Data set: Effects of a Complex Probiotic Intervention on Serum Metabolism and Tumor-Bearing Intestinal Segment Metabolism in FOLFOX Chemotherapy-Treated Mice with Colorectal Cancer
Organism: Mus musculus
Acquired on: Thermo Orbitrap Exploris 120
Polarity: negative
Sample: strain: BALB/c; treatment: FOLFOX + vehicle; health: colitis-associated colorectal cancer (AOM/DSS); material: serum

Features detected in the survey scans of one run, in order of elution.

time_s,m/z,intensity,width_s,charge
155,404.062,5.0e4,5,-
155,525.268,4.9e4,2,-
155,165.068,4.1e4,5,-
155,222.029,4.1e4,3,-
155,341.109,4.0e4,9,-
155,255.046,3.8e4,20,-
155,300.038,3.1e4,3,-
156,246.073,3.0e5,5,1
156,146.045,1.2e5,3,-
156,351.131,9.8e4,4,-
156,279.046,6.8e4,19,-
156,425.123,6.1e4,4,-
156,402.087,4.1e4,7,-
156,418.324,3.0e4,28,-
156,283.077,1.3e6,4,1
156,228.082,6.3e5,3,-
156,249.048,3.9e5,5,1
156,356.152,2.8e5,3,-
156,256.058,2.6e5,5,1
156,216.087,1.4e5,3,-
156,432.249,1.2e5,3,-
156,204.012,5.6e4,3,-
156,249.096,5.1e4,3,-
156,241.143,4.2e4,10,-
156,138.987,3.7e4,17,-
156,450.092,3.0e4,10,-
157,98.024,2.2e6,16,-
157,119.034,1.5e6,5,1
157,103.035,1.4e6,7,-
157,385.160,8.1e5,3,1
157,278.087,5.0e5,7,-
157,158.081,4.1e5,3,-
157,366.202,4.1e5,3,-
157,330.165,4.1e5,3,-
157,293.206,4.0e5,3,-
157,288.075,4.0e5,5,-
157,212.089,4.0e5,4,-
157,307.083,3.7e5,5,1
157,369.176,3.4e5,3,-
157,252.061,2.8e5,7,1
157,214.107,2.6e5,10,-
157,102.038,2.2e5,16,-
157,364.280,2.0e5,2,-
157,174.076,2.0e5,4,-
157,398.264,2.0e5,3,-
157,260.076,1.9e5,14,-
157,288.059,1.8e5,3,-
157,327.191,1.8e5,3,-
157,319.090,1.8e5,3,-
157,159.040,1.8e5,7,-
157,208.027,1.8e5,6,-
157,75.008,1.6e5,10,-
157,340.123,1.6e5,3,-
157,383.144,1.6e5,3,-
157,427.170,1.6e5,4,-
157,228.063,1.5e5,4,-
157,262.092,1.5e5,5,-
157,197.092,1.3e5,22,-
157,131.084,1.3e5,4,-
157,317.147,1.2e5,3,-
157,175.097,1.2e5,3,-
157,359.148,1.1e5,3,-
157,299.097,1.1e5,4,-
157,481.234,1.0e5,9,1
157,306.084,1.0e5,7,-
157,112.040,9.1e4,18,-
157,215.108,8.2e4,4,-
157,221.153,8.1e4,15,-
157,85.029,8.0e4,5,-
157,342.157,7.8e4,3,-
157,215.064,7.6e4,3,-
157,469.099,7.5e4,7,-
157,241.037,7.5e4,4,-
157,304.033,6.8e4,4,-
157,220.081,6.7e4,5,-
157,408.130,6.3e4,3,-
157,382.134,6.2e4,3,-
157,443.165,6.1e4,3,-
157,412.182,6.0e4,7,-
157,379.066,5.6e4,3,-
157,252.098,5.4e4,4,-
157,362.167,5.4e4,3,-
157,248.972,5.3e4,42,-
157,393.133,5.0e4,3,-
157,156.066,4.5e4,6,-
157,255.214,4.3e4,35,-
157,407.130,4.0e4,7,-
157,391.067,4.0e4,4,-
157,352.211,3.7e4,17,-
157,323.040,3.5e4,4,-
157,306.048,3.1e4,3,-
158,152.995,2.0e6,3,1
158,366.107,6.1e5,4,-
158,310.149,2.5e5,4,-
158,274.001,1.9e5,3,-
158,244.081,1.5e5,8,-
158,99.008,1.3e5,4,-
158,333.057,1.1e5,3,-
158,272.098,1.1e5,10,-
158,451.088,1.1e5,8,-
